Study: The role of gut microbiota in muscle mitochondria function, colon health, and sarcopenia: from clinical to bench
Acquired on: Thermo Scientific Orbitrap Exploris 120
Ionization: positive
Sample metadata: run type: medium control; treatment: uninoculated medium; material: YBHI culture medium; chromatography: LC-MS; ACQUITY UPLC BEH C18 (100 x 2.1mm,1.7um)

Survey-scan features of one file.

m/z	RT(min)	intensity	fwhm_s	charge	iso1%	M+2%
226.1	2.67	3.3e6	3	-	-	-
456.3	2.67	3.1e6	7	-	-	-
431.2	2.67	2.1e6	3	-	-	-
316.1	2.67	1.9e6	4	-	-	-
423.2	2.67	1.9e6	5	-	-	-
265.1	2.67	1.5e6	3	-	-	-
381.2	2.67	7.9e5	3	-	-	-
89.1	2.67	7.9e5	4	-	-	-
372.2	2.67	4.9e5	3	-	-	-
84.1	2.67	3.2e5	6	-	-	-
600.2	2.69	2.2e6	3	-	-	-
356.2	2.69	1.5e6	3	-	-	-
194.2	2.69	1.1e6	3	-	-	-
444.3	2.69	6.8e5	5	-	-	-
207.1	2.70	1.7e6	3	-	-	-
76.6	2.70	1.4e6	5	-	-	-
76.7	2.70	3.9e5	4	-	-	-
300.2	2.71	2.0e6	8	-	-	-
783.4	2.71	8.6e5	5	1	41	-
272.2	2.72	2.1e6	7	-	-	-
629.4	2.72	1.9e6	5	1	36	-
290.2	2.73	2.4e6	7	-	-	-
140.1	2.74	2.8e6	3	-	-	-
469.3	2.74	2.5e6	3	-	-	-
491.3	2.74	1.1e6	3	-	-	-
156.0	2.74	8.8e5	3	-	-	-
375.2	2.74	8.5e5	9	-	-	-
364.3	2.74	4.1e5	3	-	-	-
318.2	2.74	3.4e5	3	-	-	-
504.3	2.75	2.0e6	3	-	-	-
262.1	2.75	1.5e6	3	-	-	-
698.4	2.75	4.4e5	4	-	-	-
186.1	2.75	3.1e5	4	-	-	-
744.4	2.76	4.8e5	6	-	-	-
365.1	2.76	4.2e5	5	-	-	-
305.2	2.76	3.8e5	3	-	-	-
157.1	2.76	2.5e5	7	-	-	-
378.2	2.77	2.4e6	3	-	-	-
449.2	2.77	2.1e6	6	-	-	-
615.3	2.77	1.7e6	3	-	-	-
